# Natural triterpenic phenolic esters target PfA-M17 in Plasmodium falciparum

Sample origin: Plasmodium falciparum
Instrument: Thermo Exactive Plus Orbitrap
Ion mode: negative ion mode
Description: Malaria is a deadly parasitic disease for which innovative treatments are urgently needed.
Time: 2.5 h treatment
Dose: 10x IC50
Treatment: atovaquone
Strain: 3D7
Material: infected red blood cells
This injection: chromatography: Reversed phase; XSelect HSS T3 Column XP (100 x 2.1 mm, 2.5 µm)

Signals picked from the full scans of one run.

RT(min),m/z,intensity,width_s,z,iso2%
20.78,481.400,2.3e6,7,1,-
20.78,466.364,1.1e6,5,1,-
20.78,421.379,8.1e5,15,1,-
20.78,451.353,7.3e5,10,1,-
20.79,439.317,3.5e6,10,1,6
20.79,473.322,5.2e5,8,-,-
20.80,493.364,5.9e5,23,1,-
20.81,269.223,5.6e6,6,1,-
20.81,449.301,2.8e6,5,1,-
20.81,352.248,2.7e6,6,1,-
20.81,322.238,1.7e6,6,1,-
20.81,846.620,1.7e6,98,-,-
20.81,447.307,1.5e6,10,-,-
20.81,403.296,1.2e6,9,1,-
20.81,744.553,1.2e6,50,1,-
20.81,373.306,9.6e5,5,-,-
20.81,321.231,7.8e5,4,-,-
20.81,596.572,7.7e5,6,1,-
20.81,389.290,7.1e5,8,-,-
20.81,363.265,7.0e5,18,-,-
20.81,485.278,6.0e5,6,-,-
20.81,470.359,5.9e5,9,-,-
20.81,293.187,5.9e5,5,-,-
20.82,264.196,1.7e6,6,1,-
20.83,413.374,9.1e5,10,1,-
20.83,380.280,8.8e5,8,1,-
20.83,397.226,7.0e5,4,-,-
20.83,498.427,5.2e5,10,-,-
20.84,397.306,3.6e6,12,1,-
20.84,390.265,2.3e6,5,1,-
20.84,373.262,1.1e6,8,1,30
20.84,414.285,8.2e5,16,1,-
20.84,417.321,6.7e5,14,-,-
20.84,448.305,5.4e5,5,-,-
20.85,359.254,4.7e6,5,1,-
20.85,481.327,2.6e6,6,1,-
20.85,457.283,7.8e5,5,1,28
20.86,445.306,1.5e6,5,1,-
20.86,392.244,5.4e5,6,-,-
20.88,526.458,7.2e5,14,1,-
20.89,412.270,4.1e6,5,1,-
20.89,337.286,3.2e6,12,1,-
20.89,407.327,2.2e6,8,1,-
20.89,469.327,1.8e6,14,1,-
20.89,404.268,1.6e6,5,1,32
20.89,404.304,1.1e6,5,-,-
20.89,368.327,8.9e5,5,1,-
20.89,456.343,7.7e5,6,1,-
20.89,458.315,5.7e5,10,-,-
20.90,469.363,2.2e6,7,1,-
20.92,455.351,5.1e6,3,-,-
20.92,453.333,3.1e6,6,1,-
20.92,451.317,1.6e6,21,-,-
20.92,482.359,7.8e5,10,1,-
20.92,740.589,5.7e5,4,1,-
20.93,258.207,1.8e6,5,1,-
20.94,345.246,7.9e5,14,-,-
20.94,761.515,7.6e5,61,-,-
20.94,653.521,5.9e5,6,1,-
20.95,477.315,2.9e6,5,1,-
20.95,429.332,2.8e6,6,1,-
20.95,342.264,2.7e6,5,1,-
20.95,443.304,1.9e6,7,1,28
20.95,743.589,1.7e6,3,1,-
20.95,407.267,1.6e6,6,1,29
20.95,476.318,1.4e6,5,-,-
20.95,432.312,1.4e6,5,-,-
20.95,453.369,1.4e6,11,1,-
20.95,779.625,1.0e6,4,1,-
20.95,431.311,5.9e5,12,-,-
20.95,251.249,5.3e5,5,-,-
20.96,443.384,2.0e6,5,1,-
20.96,363.241,5.7e5,10,-,-
20.97,334.238,3.2e6,5,1,-
20.97,430.280,2.7e6,5,1,-
20.97,656.520,1.5e6,4,1,-
20.97,847.624,8.4e5,98,-,-
20.97,357.275,1.5e6,6,1,-
20.97,483.379,1.3e6,6,1,-
20.97,692.556,5.5e5,4,-,-
20.98,435.285,9.2e5,6,1,48
20.99,390.247,3.6e6,5,1,-
20.99,346.240,3.5e6,5,1,7
20.99,389.251,1.8e6,5,1,26
20.99,569.452,7.4e5,4,1,-
20.99,713.577,6.4e5,4,1,-
21.00,626.509,4.0e6,4,1,8
21.00,343.259,2.3e6,7,-,-
21.00,760.511,1.7e6,65,-,-
21.00,376.261,1.3e6,5,-,-
21.00,515.373,9.7e5,22,-,-
21.00,262.180,5.8e5,7,-,-
21.01,517.369,3.7e6,10,1,6
21.01,516.373,1.1e6,9,-,-
21.01,745.501,6.0e5,45,-,-
21.02,568.431,1.2e6,6,1,-
21.03,325.183,1.8e6,7,1,-
21.03,269.223,1.3e6,5,1,-
21.03,499.374,7.4e5,7,1,-
21.03,324.254,6.7e5,7,1,-
21.03,797.639,6.3e5,5,1,-
21.04,461.322,6.2e5,9,1,-
21.06,512.442,5.7e5,10,-,-
21.07,432.383,2.2e6,5,1,-
21.07,357.311,1.9e6,5,1,-
21.07,399.358,1.5e6,8,1,-
21.07,417.332,1.0e6,5,1,-
21.07,625.525,7.4e5,9,-,-
21.07,492.405,5.3e5,6,1,-
21.08,465.332,4.8e6,5,1,4
21.08,343.296,1.3e6,5,1,-
21.08,369.311,6.6e5,6,1,-
21.09,496.374,5.8e5,8,1,-
21.11,334.238,3.0e6,5,1,-
21.11,336.254,1.2e6,6,1,-
21.11,568.468,7.3e5,5,1,-
21.11,739.598,6.2e5,6,1,-
21.11,448.306,5.9e5,5,1,-
21.12,567.484,2.5e6,4,1,7
21.12,373.262,2.1e6,7,1,-
21.12,344.259,1.4e6,6,1,87
21.12,319.215,7.8e5,6,-,-
21.12,388.266,7.6e5,6,1,35
21.12,544.267,6.6e5,5,1,-
21.12,389.263,1.5e6,6,1,-
21.12,621.531,1.2e6,4,1,-
21.13,387.322,6.2e5,6,-,-
21.13,520.267,5.3e5,6,1,-
21.13,338.289,5.2e5,8,-,-
21.14,367.296,1.2e6,6,1,-
21.14,401.337,8.2e5,7,1,-
21.14,639.541,6.9e5,5,1,-
21.14,283.247,5.8e5,3,-,-
21.16,399.322,2.2e6,7,1,-
21.16,475.391,2.1e6,5,1,-
21.16,528.473,8.3e5,6,1,-
21.17,384.275,2.8e6,5,1,-
21.17,428.348,1.6e6,5,1,-
21.17,451.353,6.9e5,15,1,-
21.17,519.398,6.7e5,5,1,-
21.17,380.280,5.5e5,7,1,-
21.18,355.296,5.2e6,7,1,-
21.18,425.301,4.8e6,5,1,5
21.18,469.363,4.1e6,12,1,4
21.18,365.280,1.7e6,6,1,-
21.18,445.319,1.1e6,7,1,28
21.19,391.273,2.0e6,7,1,31
21.20,332.224,7.6e5,5,-,-
21.21,369.275,2.2e6,8,1,-
21.21,429.296,1.6e6,6,1,-
21.22,485.358,9.6e5,12,1,-
21.23,263.165,5.2e6,6,1,-
21.23,311.222,6.6e5,5,-,-
21.24,430.280,2.1e6,5,1,-
21.24,443.384,1.5e6,6,1,-
21.24,568.504,9.2e5,11,1,-
21.24,340.285,5.5e5,5,-,-
21.25,376.262,3.4e6,5,1,32
21.25,428.337,7.4e5,5,1,-
21.25,468.379,7.3e5,8,-,-
21.25,468.332,7.0e5,7,1,-
21.26,377.280,7.9e5,7,1,-
21.28,443.304,1.3e6,6,1,28
21.28,399.358,1.0e6,5,1,-
21.29,632.171,4.5e6,9,1,9
21.29,393.312,8.1e5,8,1,-
21.30,646.187,3.6e6,9,1,8
21.30,465.332,3.5e6,6,1,-
21.30,672.187,5.6e5,11,1,-
21.31,337.205,8.6e5,5,1,-
21.31,368.280,7.7e5,12,-,-
21.31,470.359,7.2e5,6,1,-
21.33,319.227,3.0e6,8,1,-
21.33,399.286,1.8e6,7,1,-
21.33,411.358,8.6e5,8,1,-
21.35,431.311,1.4e6,5,1,72
21.35,334.239,1.3e6,7,1,-
21.35,407.268,6.9e5,5,-,-
21.36,425.301,2.3e6,6,1,-
21.36,427.316,1.5e6,12,1,-
21.36,404.304,1.4e6,5,-,-
21.36,428.348,1.2e6,5,1,-
21.36,474.395,1.1e6,7,-,-
21.36,415.380,7.0e5,6,-,-
21.36,597.303,5.6e5,5,1,-
21.36,442.364,5.5e5,7,1,-
21.38,339.199,6.5e5,7,1,-
21.39,475.391,4.1e6,7,1,3
21.39,519.398,8.0e5,7,1,16
21.39,373.262,7.5e5,7,1,-
21.40,397.306,5.1e6,8,1,3
21.40,407.327,2.6e6,5,1,-
21.40,526.458,2.0e6,14,1,6
21.40,486.390,1.6e6,27,-,-
21.40,439.353,6.1e5,6,1,-
21.41,423.321,3.0e6,7,1,4
21.41,441.332,1.5e6,6,1,-
21.41,412.318,8.7e5,5,1,-
21.42,522.282,1.1e6,6,1,-
21.42,401.337,7.7e5,6,1,-
21.42,297.243,5.2e5,7,1,-
21.43,769.676,2.3e6,5,1,13
21.43,495.343,1.3e6,6,1,-
21.44,483.272,1.1e6,5,1,-
21.44,445.327,8.5e5,7,1,-
21.45,401.301,3.3e6,9,1,-
21.45,443.348,3.1e6,6,1,4
21.45,492.405,1.5e6,7,1,7
21.46,418.290,1.1e6,7,1,-
21.46,473.322,9.3e5,6,1,-
21.47,582.447,2.6e6,6,1,6
21.47,471.343,5.4e5,7,1,-
21.48,415.328,6.2e5,5,-,-
21.49,324.254,7.0e5,6,1,-
21.49,339.301,6.8e5,6,1,-
21.50,471.379,2.6e6,6,1,4
21.51,346.259,1.0e6,7,1,-
21.51,341.280,9.2e5,6,1,-
21.51,481.364,8.2e5,12,1,-
21.51,386.291,8.0e5,8,1,-
21.51,447.335,6.9e5,6,1,22
21.52,783.692,1.7e6,5,1,15
21.53,469.436,2.3e6,8,1,5
21.53,365.280,7.0e5,8,1,-
21.54,272.222,3.0e6,5,1,-
21.54,384.254,5.6e5,5,1,-
21.55,459.335,8.1e5,5,1,29
21.56,488.411,3.5e6,6,-,-
21.56,533.413,2.4e6,6,1,5
21.56,855.786,2.3e6,4,1,17
21.56,532.417,1.3e6,6,-,-
21.56,503.422,8.2e5,6,1,-
21.56,383.291,7.6e5,7,1,-
21.56,597.303,6.8e5,5,1,-
21.57,254.248,4.2e6,6,1,-
21.59,317.250,1.1e6,9,1,-
21.61,522.283,1.4e6,6,1,-
21.61,266.212,5.3e5,7,1,-
21.62,359.291,3.4e6,11,1,-
21.62,299.270,1.2e6,11,-,-
21.62,338.270,1.1e6,6,1,-
21.62,373.270,1.1e6,5,1,13
21.63,337.285,1.6e6,11,1,-
21.63,286.238,9.8e5,5,1,-
21.63,427.317,6.6e5,13,1,-
21.63,509.287,6.4e5,8,-,-
21.63,340.249,5.6e5,6,1,-
21.65,438.358,7.3e5,7,1,-
21.65,379.296,6.0e5,7,1,-
21.66,455.421,1.3e6,5,1,-
21.66,432.383,6.8e5,10,1,-
21.66,459.307,5.9e5,6,1,-
21.67,519.398,9.3e5,5,1,-
21.68,411.322,4.0e6,6,1,3
21.68,475.391,3.6e6,5,1,4
21.68,428.312,3.2e6,6,1,4
21.68,346.240,1.7e6,5,1,-
21.68,474.395,9.6e5,5,-,-
21.68,435.322,7.9e5,6,1,-
21.68,459.335,7.9e5,5,1,27
21.70,452.385,5.2e5,8,1,-
21.72,455.384,1.5e6,36,-,-
21.74,415.353,1.9e6,5,1,-
21.74,457.400,1.3e6,7,1,-
21.74,272.223,1.2e6,6,1,-
21.74,469.400,7.5e5,7,1,-
21.75,354.264,6.7e5,9,1,-
21.76,385.343,2.2e6,5,1,-
21.77,425.302,6.8e5,6,1,-
21.78,500.278,7.9e5,5,1,-
21.79,417.325,6.7e5,7,1,29
21.80,485.359,2.0e6,6,1,6
21.80,441.369,1.3e6,8,1,-
21.80,385.307,1.0e6,6,1,-
21.80,382.296,7.3e5,6,1,-
21.81,526.458,1.3e6,7,1,-
21.81,521.395,1.1e6,6,1,-
21.81,484.375,9.0e5,7,1,-
21.83,455.348,7.6e5,7,1,-
21.86,406.343,8.8e5,9,1,-
21.86,421.307,5.9e5,6,1,-
21.88,528.473,7.6e5,6,1,-
21.89,334.238,1.3e6,6,1,-
21.90,438.357,1.2e6,7,1,-
21.92,415.353,2.0e6,5,1,-
21.92,498.354,6.2e5,6,1,-
21.93,533.413,2.0e6,6,1,5
21.94,254.248,4.3e6,6,1,-
21.94,488.411,3.4e6,6,-,-
21.94,855.785,2.0e6,4,1,16
21.94,532.417,1.1e6,6,-,-
21.94,503.422,7.0e5,6,1,-
21.96,400.306,5.6e6,8,1,3
21.96,765.681,8.4e5,4,1,10
21.97,783.692,1.1e6,5,1,12
21.97,337.285,6.4e5,6,1,-
21.97,443.348,6.0e5,7,1,-
21.98,391.273,3.5e6,5,1,31
21.98,457.400,1.7e6,8,1,-
21.98,773.532,1.0e6,45,1,-
21.99,669.397,6.4e5,6,1,-
22.00,429.332,5.4e5,7,1,-
22.01,449.338,1.6e6,5,1,-
22.01,385.343,8.7e5,7,1,-
22.01,432.383,6.3e5,9,1,-
22.02,370.259,6.9e5,6,1,-
22.02,489.277,5.6e5,5,1,-
22.02,500.277,5.2e5,6,1,-
22.04,528.272,7.0e5,5,1,-
22.04,497.395,6.1e5,8,1,-
22.05,466.364,7.0e5,6,1,-
22.05,429.369,5.6e5,10,1,-
22.05,395.291,5.6e5,8,1,-
22.11,483.379,9.5e5,8,1,-
22.13,345.281,9.1e5,11,1,-
22.14,317.211,8.0e5,28,1,-
22.15,492.405,1.2e6,7,1,-
22.16,387.322,7.7e5,14,-,-
22.20,400.306,3.1e6,6,1,3
22.20,568.505,6.3e5,25,1,-
22.20,469.437,6.0e5,6,1,-
22.23,447.335,1.8e6,8,1,26
22.23,599.319,1.7e6,6,1,7
22.24,411.358,3.9e6,7,1,3
22.24,526.458,1.2e6,6,1,5
22.29,354.264,9.6e5,6,1,-
22.30,326.270,1.5e6,6,1,-
22.31,524.298,1.1e6,6,1,-
22.33,511.303,2.6e6,6,1,5
22.33,448.306,1.9e6,5,1,3
22.35,299.201,5.7e5,5,1,-
22.37,377.293,9.5e5,6,1,32
22.39,341.317,5.6e6,7,1,2
22.41,445.320,8.0e5,6,1,31
22.42,469.364,2.4e6,6,1,4
22.42,386.291,5.3e5,7,1,-
22.44,466.364,6.4e5,6,1,-
22.45,372.254,6.0e5,5,-,-
